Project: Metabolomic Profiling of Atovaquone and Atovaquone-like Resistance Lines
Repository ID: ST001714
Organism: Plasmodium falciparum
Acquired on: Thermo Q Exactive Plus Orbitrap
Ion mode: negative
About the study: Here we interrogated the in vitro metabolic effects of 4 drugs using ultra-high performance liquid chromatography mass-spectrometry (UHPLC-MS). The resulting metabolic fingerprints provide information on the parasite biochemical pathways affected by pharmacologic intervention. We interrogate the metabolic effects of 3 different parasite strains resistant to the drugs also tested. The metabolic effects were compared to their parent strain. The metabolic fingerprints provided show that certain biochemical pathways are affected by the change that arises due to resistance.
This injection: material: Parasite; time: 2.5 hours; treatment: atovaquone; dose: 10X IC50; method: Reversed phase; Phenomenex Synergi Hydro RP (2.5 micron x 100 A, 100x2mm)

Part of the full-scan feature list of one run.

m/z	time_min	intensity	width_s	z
388.268	20.85	4.3e5	7	1
539.480	20.85	9.9e4	6	1
365.243	20.86	3.4e5	7	1
567.486	20.86	3.3e5	4	1
317.251	20.87	4.0e5	10	-
568.470	20.87	3.5e5	5	1
540.464	20.87	9.9e4	6	1
316.254	20.87	9.7e4	10	-
372.276	20.87	8.9e4	7	1
415.355	20.88	4.0e5	8	1
330.229	20.88	1.1e5	7	1
653.302	20.90	5.1e5	6	1
355.297	20.90	2.7e5	10	1
337.237	20.90	1.8e5	11	-
361.258	20.90	9.7e4	11	1
397.308	20.91	4.0e5	8	1
270.208	20.94	1.9e5	6	1
414.379	20.95	6.0e5	7	1
475.393	20.95	3.3e5	7	1
495.379	20.95	1.0e5	7	1
484.376	20.96	1.1e5	7	1
339.302	20.99	1.1e5	7	1
844.949	21.00	1.3e5	6	1
369.277	21.00	1.3e5	9	1
281.174	21.00	9.0e4	5	1
432.385	21.01	1.1e5	7	1
271.228	21.01	9.3e4	8	1
575.462	21.03	1.8e5	10	1
299.234	21.03	1.5e5	6	1
493.329	21.03	1.0e5	6	1
574.466	21.04	9.0e4	9	-
443.386	21.05	5.4e5	6	1
531.455	21.05	1.5e5	11	-
376.263	21.05	1.4e5	6	1
510.428	21.05	1.1e5	6	1
378.248	21.07	3.9e5	5	1
377.252	21.07	1.9e5	5	1
469.366	21.07	1.7e5	14	1
334.241	21.07	1.6e5	6	1
477.317	21.07	1.5e5	6	1
433.309	21.07	1.4e5	6	1
749.526	21.07	9.9e4	56	-
337.206	21.11	2.9e5	5	1
835.536	21.11	1.4e5	64	1
469.402	21.11	1.2e5	8	1
632.174	21.12	4.9e5	12	1
672.189	21.12	1.5e5	13	1
371.328	21.12	8.8e4	9	1
297.244	21.15	2.4e5	9	1
519.400	21.16	3.5e5	9	1
518.403	21.16	1.8e5	10	-
307.195	21.16	1.2e5	6	1
475.393	21.17	4.8e5	8	1
339.200	21.17	2.3e5	8	1
269.213	21.17	1.4e5	6	1
528.475	21.17	1.4e5	10	1
474.397	21.17	1.2e5	8	-
554.455	21.20	1.3e5	8	1
626.386	21.20	1.1e5	10	1
522.284	21.21	1.3e5	6	1
526.460	21.22	4.7e5	12	1
415.319	21.25	3.1e5	11	1
483.274	21.25	1.1e5	6	1
299.259	21.26	2.4e5	10	1
391.274	21.26	1.0e5	8	1
345.282	21.26	1.0e5	14	-
272.223	21.27	4.1e5	6	1
381.232	21.28	1.2e5	6	1
284.268	21.30	1.5e5	15	1
342.265	21.33	9.3e4	6	-
254.249	21.35	5.3e5	7	1
488.412	21.35	4.3e5	7	-
509.394	21.35	4.0e5	7	1
855.790	21.35	2.4e5	5	1
523.379	21.35	1.9e5	7	1
493.400	21.35	1.6e5	7	1
877.771	21.35	1.3e5	5	1
531.423	21.35	9.2e4	8	-
485.433	21.36	1.1e5	17	1
271.228	21.39	1.4e5	8	1
373.271	21.39	8.9e4	6	1
346.241	21.40	1.0e5	6	1
522.284	21.40	8.8e4	7	1
596.574	21.44	1.4e5	10	1
286.239	21.44	1.3e5	12	1
475.393	21.45	6.2e5	6	1
474.397	21.45	1.6e5	6	-
455.423	21.45	1.4e5	7	1
518.404	21.46	4.3e5	6	-
354.266	21.46	2.9e5	8	1
495.379	21.46	1.8e5	7	1
428.314	21.46	9.7e4	7	1
483.381	21.47	3.1e5	7	1
395.365	21.49	1.7e5	9	1
272.223	21.49	1.6e5	6	1
413.304	21.50	2.3e5	8	1
471.381	21.51	2.6e5	12	1
385.344	21.53	3.2e5	7	1
469.402	21.54	4.1e5	7	1
429.370	21.54	1.4e5	11	1
382.297	21.57	1.8e5	7	1
411.324	21.57	9.5e4	9	1
484.376	21.60	1.2e5	9	1
415.355	21.70	4.1e5	7	1
254.249	21.71	5.6e5	6	1
509.394	21.71	4.4e5	7	1
488.412	21.71	4.3e5	6	-
855.790	21.71	2.4e5	4	1
568.507	21.71	2.0e5	15	1
523.379	21.71	1.9e5	6	1
877.771	21.71	1.9e5	4	1
493.400	21.71	1.3e5	7	1
547.430	21.71	1.2e5	7	1
531.423	21.71	1.2e5	8	-
355.297	21.74	2.4e5	10	1
441.370	21.77	1.5e5	8	1
455.422	21.77	9.6e4	7	1
526.460	21.79	2.3e5	9	1
455.386	21.81	2.2e5	12	-
469.402	21.81	1.9e5	9	1
313.079	21.81	9.8e4	10	-
269.249	21.81	9.5e4	13	1
452.387	21.81	8.8e4	7	1
395.365	21.85	1.4e5	8	1
579.307	21.91	1.2e5	5	1
555.286	21.91	1.1e5	7	1
387.324	21.92	1.3e5	13	1
318.244	21.93	1.5e5	7	1
469.439	21.97	1.2e5	7	1
340.250	21.97	1.0e5	7	1
443.386	21.98	9.4e4	12	1
599.321	22.01	1.5e5	7	1
528.475	22.02	1.3e5	9	1
299.202	22.05	1.3e5	7	1
357.313	22.06	1.6e5	12	1
462.335	22.10	9.4e4	7	1
469.402	22.11	1.7e5	7	1
511.305	22.11	1.6e5	7	1
289.220	22.11	1.4e5	6	1
526.460	22.20	2.1e5	8	1
695.313	22.25	6.4e5	7	1
269.249	22.27	1.3e5	10	1
341.318	22.34	6.2e5	8	1
